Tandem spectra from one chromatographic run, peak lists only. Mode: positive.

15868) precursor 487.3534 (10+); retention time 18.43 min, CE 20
Ion m/z: 46.0645, 57.0783, 57.0942, 75.0249, 75.5033, 129.9838, 158.1358, 168.1741, 176.1457, 177.1071, 181.6517, 217.1052, 267.2713, 276.5336, 416.8629, 424.3889, 425.3923, 426.3934, 427.3970, 442.4015, 443.8299, 444.4044, 487.3538, 489.3196, 489.3610, 489.3922, 490.3120, 661.4657
abundance: 100, 11, 3, 16, 5, 15, 19, 6, 7, 9, 5, 4, 10, 9, 9, 66, 12, 5, 7, 36, 4, 6, 91, 7, 6, 5, 7, 6

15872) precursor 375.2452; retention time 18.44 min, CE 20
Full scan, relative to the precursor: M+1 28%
Ion m/z: 45.0325, 57.0689, 174.1269, 306.1292, 375.2452
abundance: 3, 3, 2, 2, 100

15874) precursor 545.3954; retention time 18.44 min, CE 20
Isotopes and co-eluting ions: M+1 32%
Ion m/z: 61.0677, 62.9913, 121.9007, 122.8396, 150.1454, 151.1249, 184.0749, 185.0399, 197.7630, 215.1345, 227.0049, 274.1056, 280.2122, 288.2003, 338.0769, 347.2853, 355.2184, 373.3297, 383.2766, 437.0784, 461.3069, 492.1889, 529.3712, 543.4278, 545.3945
abundance: 1, 1, 1, 1, 5, 2, 4, 1, 1, 1, 1, 2, 4, 2, 1, 1, 3, 2, 2, 1, 1, 1, 2, 3, 100

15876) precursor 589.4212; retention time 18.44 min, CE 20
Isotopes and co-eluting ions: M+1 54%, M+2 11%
Ion m/z: 46.0645, 140.0797, 169.1109, 255.2330, 256.1601, 285.2407, 366.2839, 369.3442, 391.3120, 401.6554, 408.2912, 429.3320, 519.4689, 527.0116, 542.8505, 587.3592, 589.4213
abundance: 7, 7, 1, 6, 1, 7, 1, 6, 6, 1, 1, 1, 1, 1, 8, 3, 100

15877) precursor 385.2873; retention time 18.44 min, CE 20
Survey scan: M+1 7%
Ion m/z: 43.0537, 53.0379, 128.1391, 131.0665, 317.9260, 320.2759, 338.3374, 338.3712, 351.1007, 385.2864
abundance: 17, 3, 14, 13, 3, 3, 16, 9, 11, 100

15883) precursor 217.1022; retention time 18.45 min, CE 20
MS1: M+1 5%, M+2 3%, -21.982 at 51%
Ion m/z: 66.0859, 72.0437, 94.0324, 159.1013, 188.9083, 189.0595, 197.0695
abundance: 30, 100, 30, 30, 30, 30, 30

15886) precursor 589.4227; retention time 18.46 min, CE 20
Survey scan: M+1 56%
Ion m/z: 61.0386, 65.9773, 89.9444, 100.9907, 101.1077, 109.8599, 159.1132, 163.8103, 171.1651, 187.9568, 217.2560, 241.7874, 259.2129, 283.2577, 283.2779, 317.1253, 359.8690, 369.8722, 457.9305, 475.6900, 548.3681, 574.5471, 587.4085, 587.5370, 589.4205
abundance: 3, 1, 1, 1, 1, 1, 5, 1, 1, 1, 1, 1, 1, 9, 2, 5, 1, 1, 1, 1, 4, 2, 4, 4, 100

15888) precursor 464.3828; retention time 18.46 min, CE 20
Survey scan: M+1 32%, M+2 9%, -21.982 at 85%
Ion m/z: 46.0643, 116.0503, 171.8941, 245.1898, 283.1741, 309.1487, 339.8804, 349.2326, 424.2832, 464.3832
abundance: 1, 1, 1, 1, 1, 1, 1, 1, 1, 100

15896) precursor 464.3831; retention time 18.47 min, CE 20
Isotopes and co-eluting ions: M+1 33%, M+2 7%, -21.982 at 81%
Ion m/z: 45.0325, 46.0643, 128.0468, 142.0583, 237.8471, 312.0297, 312.2933, 421.0550, 425.3035, 464.3832
abundance: 1, 1, 1, 1, 1, 1, 1, 1, 1, 100

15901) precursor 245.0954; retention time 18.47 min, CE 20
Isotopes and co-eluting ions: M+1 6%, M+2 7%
Ion m/z: 58.9565, 85.0610, 182.1775, 192.8036, 199.7617, 225.2371
abundance: 100, 100, 100, 100, 100, 100

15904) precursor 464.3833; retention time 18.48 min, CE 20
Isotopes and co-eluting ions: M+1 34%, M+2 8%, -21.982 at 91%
Ion m/z: 46.0641, 71.0835, 109.9386, 127.1106, 159.0185, 359.1687, 377.1844, 445.3820, 461.8023, 464.3828
abundance: 1, 1, 1, 1, 1, 1, 1, 1, 1, 100

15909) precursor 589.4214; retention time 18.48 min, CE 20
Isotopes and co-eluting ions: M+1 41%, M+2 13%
Ion m/z: 40.9132, 57.0679, 63.0387, 63.0887, 74.1056, 74.9333, 78.0119, 132.8246, 224.9022, 271.3410, 275.1830, 299.8484, 337.2885, 393.2095, 413.2642, 428.0885, 467.1450, 475.8614, 478.3669, 493.2635, 511.3858, 522.0225, 527.4158, 565.3091, 570.4860, 573.3903, 589.4221
abundance: 2, 12, 2, 2, 2, 2, 2, 2, 2, 2, 5, 2, 2, 2, 6, 7, 2, 2, 4, 2, 5, 2, 2, 2, 13, 7, 100

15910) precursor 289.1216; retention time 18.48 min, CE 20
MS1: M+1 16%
Ion m/z: 43.0600, 149.1319, 177.7917, 185.8661, 187.1841, 225.1144, 234.8097, 236.8226, 240.1674, 247.1790, 247.3077, 273.9310, 282.7148, 289.1222
abundance: 20, 12, 5, 5, 5, 5, 5, 5, 5, 17, 5, 5, 5, 100

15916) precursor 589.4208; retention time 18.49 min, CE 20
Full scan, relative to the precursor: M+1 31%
Ion m/z: 48.9972, 63.9203, 96.9536, 139.0140, 158.1481, 174.1224, 196.8710, 220.0029, 227.1967, 228.8225, 230.8765, 234.2417, 280.0204, 291.2261, 368.2417, 371.1187, 371.9305, 408.3102, 431.1837, 453.2406, 464.3831, 465.2689, 499.1804, 539.8692, 546.5582, 573.3843, 587.4359, 589.4222
abundance: 2, 2, 2, 2, 3, 2, 2, 2, 7, 2, 2, 2, 2, 6, 2, 2, 2, 2, 2, 2, 6, 8, 2, 2, 2, 7, 4, 100

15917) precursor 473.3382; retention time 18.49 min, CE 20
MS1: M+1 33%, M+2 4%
Ion m/z: 59.0435, 61.0454, 68.9646, 82.8805, 187.0336, 187.1152, 215.0334, 226.1674, 335.1476, 345.2033, 363.1927, 410.1416, 443.4042, 451.8497, 455.4249, 473.3412
abundance: 4, 16, 4, 4, 4, 4, 16, 4, 16, 20, 14, 4, 15, 4, 4, 100

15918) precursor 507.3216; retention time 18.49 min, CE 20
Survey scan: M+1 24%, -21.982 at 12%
Ion m/z: 62.9265, 128.8873, 151.1270, 158.1826, 174.1017, 216.7790, 272.0431, 293.1342, 311.7821, 320.7261, 320.8669, 331.2168, 357.3629, 421.2158, 442.3450, 461.2461, 502.9308, 507.3199
abundance: 4, 4, 4, 8, 4, 4, 4, 15, 4, 4, 4, 10, 4, 14, 4, 4, 4, 100

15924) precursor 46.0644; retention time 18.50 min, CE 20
Ion m/z: 43.1558
abundance: 100

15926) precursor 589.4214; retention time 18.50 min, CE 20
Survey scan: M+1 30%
Ion m/z: 46.0694, 49.9791, 88.1028, 93.0686, 95.9041, 101.9565, 149.8660, 151.0034, 168.8903, 215.2590, 234.2753, 304.2462, 319.1462, 333.9943, 381.8470, 442.3283, 500.1009, 514.6940, 533.1996, 560.8411, 570.4781, 573.3989, 587.4384, 589.4216
abundance: 7, 1, 1, 1, 1, 1, 1, 1, 1, 1, 1, 1, 1, 1, 1, 8, 1, 1, 1, 1, 4, 2, 4, 100

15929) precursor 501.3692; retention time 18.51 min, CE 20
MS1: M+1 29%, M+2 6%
Ion m/z: 41.9664, 46.0729, 48.9631, 48.9961, 60.0787, 72.0206, 76.9301, 159.1429, 171.1939, 185.1136, 220.9037, 223.7723, 228.2380, 229.2601, 252.8703, 253.1398, 279.2004, 283.2570, 305.1548, 346.6559, 350.3853, 354.6642, 360.2090, 419.0211, 424.3838, 424.4066, 442.4014, 501.3698
abundance: 1, 3, 1, 1, 6, 1, 1, 1, 1, 1, 1, 1, 1, 1, 1, 4, 1, 3, 2, 1, 1, 1, 2, 2, 2, 3, 2, 100

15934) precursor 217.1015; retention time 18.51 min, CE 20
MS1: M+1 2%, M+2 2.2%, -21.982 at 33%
Ion m/z: 53.5612, 58.1555, 68.2109, 75.6862, 101.5237, 109.4665, 121.4603, 123.3522, 126.3164, 134.7188, 145.6743, 165.2256
abundance: 100, 100, 100, 100, 100, 100, 100, 100, 100, 100, 100, 100

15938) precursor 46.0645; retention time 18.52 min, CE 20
Ion m/z: 44.5190
abundance: 100

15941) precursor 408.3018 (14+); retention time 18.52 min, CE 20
Ion m/z: 42.5037, 44.0544, 45.0325, 46.8668, 61.6316, 64.6588, 67.0644, 68.1616, 83.0780, 89.0584, 116.5771, 150.0946, 177.1092, 222.1761, 250.1736, 250.2060, 267.1753, 327.2098, 351.1708, 361.3206, 406.2883, 478.3199, 486.7852, 503.0295, 529.3270, 602.0693, 604.6946, 971.7903
abundance: 4, 26, 100, 4, 4, 4, 4, 4, 4, 16, 4, 11, 16, 18, 17, 17, 15, 11, 16, 15, 10, 12, 4, 4, 4, 4, 4, 5

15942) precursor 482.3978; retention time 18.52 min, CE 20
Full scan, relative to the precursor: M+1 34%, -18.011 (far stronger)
Ion m/z: 44.9310, 46.0648, 47.9620, 108.1304, 167.9417, 264.8252, 268.0603, 283.0533, 283.1675, 284.0378, 291.0952, 337.1527, 369.7574, 404.0689, 438.5287, 443.1206, 462.8678
abundance: 9, 100, 9, 9, 20, 9, 9, 39, 55, 34, 9, 29, 9, 20, 9, 23, 9

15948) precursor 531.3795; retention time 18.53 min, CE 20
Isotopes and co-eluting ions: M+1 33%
Ion m/z: 40.9596, 60.0454, 61.9256, 68.0073, 117.9216, 137.8306, 147.0776, 166.1359, 197.0122, 206.8024, 246.8037, 248.0201, 276.0238, 312.8265, 342.1262, 349.1794, 437.0784, 441.1888, 443.9398, 479.3787, 487.4720, 515.2646, 531.3787
abundance: 9, 17, 3, 3, 3, 3, 14, 3, 3, 3, 3, 3, 3, 3, 3, 16, 3, 3, 3, 3, 3, 3, 100

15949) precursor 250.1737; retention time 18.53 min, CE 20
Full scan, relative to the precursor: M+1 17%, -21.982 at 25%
Ion m/z: 48.9884, 56.9038, 92.0917, 118.0343, 186.0718
abundance: 100, 100, 100, 100, 100

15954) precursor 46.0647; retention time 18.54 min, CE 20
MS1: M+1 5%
Ion m/z: 45.0322, 45.6078
abundance: 100, 100

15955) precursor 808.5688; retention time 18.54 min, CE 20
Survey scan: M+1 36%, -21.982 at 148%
Ion m/z: 60.0527, 110.1034, 146.9795, 184.0706, 184.1024, 261.2562, 287.2732, 317.2069, 369.3466, 442.3079, 517.2791, 558.0128, 576.4892, 599.4843, 602.5253, 604.5213, 623.4931, 624.5618, 625.5037, 626.5170, 715.9577, 747.4821, 752.5229, 789.5096, 806.4385, 806.5648, 806.6680, 808.5713
abundance: 20, 20, 100, 98, 18, 17, 17, 11, 11, 14, 17, 22, 24, 13, 12, 14, 25, 12, 33, 16, 17, 13, 20, 12, 14, 42, 12, 94

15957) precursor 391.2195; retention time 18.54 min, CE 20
Ion m/z: 40.9614, 45.0324, 46.0650, 49.8891, 57.0709, 58.8600, 71.0843, 76.1683, 83.5457, 89.0553, 89.9087, 92.7929, 123.1289, 138.0853, 149.0227, 153.4234, 160.1458, 164.1384, 178.9441, 183.6911, 195.1203, 210.4756, 213.4044, 288.3290, 391.2192
abundance: 22, 31, 100, 4, 13, 4, 24, 4, 4, 18, 4, 4, 4, 4, 17, 4, 4, 4, 4, 4, 40, 4, 4, 4, 12

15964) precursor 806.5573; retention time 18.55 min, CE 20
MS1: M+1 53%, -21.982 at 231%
Ion m/z: 40.9592, 146.9794, 163.1434, 184.0710, 239.2334, 301.0568, 443.2505, 465.2419, 506.3519, 551.3130, 586.2386, 601.5117, 602.5134, 603.5366, 623.4935, 624.5005, 625.4944, 638.5795, 649.4144, 710.4131, 745.4758, 745.5579, 772.6497, 777.5790, 780.5412, 804.5526, 804.6348, 806.5608
abundance: 16, 44, 13, 37, 11, 6, 14, 7, 17, 8, 19, 22, 6, 11, 13, 7, 7, 9, 8, 7, 5, 7, 5, 8, 10, 7, 12, 100

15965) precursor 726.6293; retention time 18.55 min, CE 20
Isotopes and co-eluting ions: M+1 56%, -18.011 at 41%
Ion m/z: 46.0655, 74.1013, 78.0230, 115.0667, 120.9633, 173.1303, 211.2019, 215.1762, 259.8104, 282.8892, 339.1900, 342.2129, 357.1872, 357.2140, 358.2038, 359.2125, 367.3289, 369.2922, 369.3469, 370.2596, 437.4660, 444.3976, 590.2797, 608.3926, 668.5161, 685.5533, 724.6139, 726.6337
abundance: 100, 8, 2, 7, 8, 11, 12, 7, 2, 2, 9, 8, 12, 12, 10, 19, 15, 10, 15, 6, 7, 6, 9, 4, 7, 8, 7, 52

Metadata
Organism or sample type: Homo sapiens
MS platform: Bruker TIMS tof MS
Material: urine
Extract: FASP filtrate
Sample: factor: Metabolite peak Area; sample source: Urine
Dataset: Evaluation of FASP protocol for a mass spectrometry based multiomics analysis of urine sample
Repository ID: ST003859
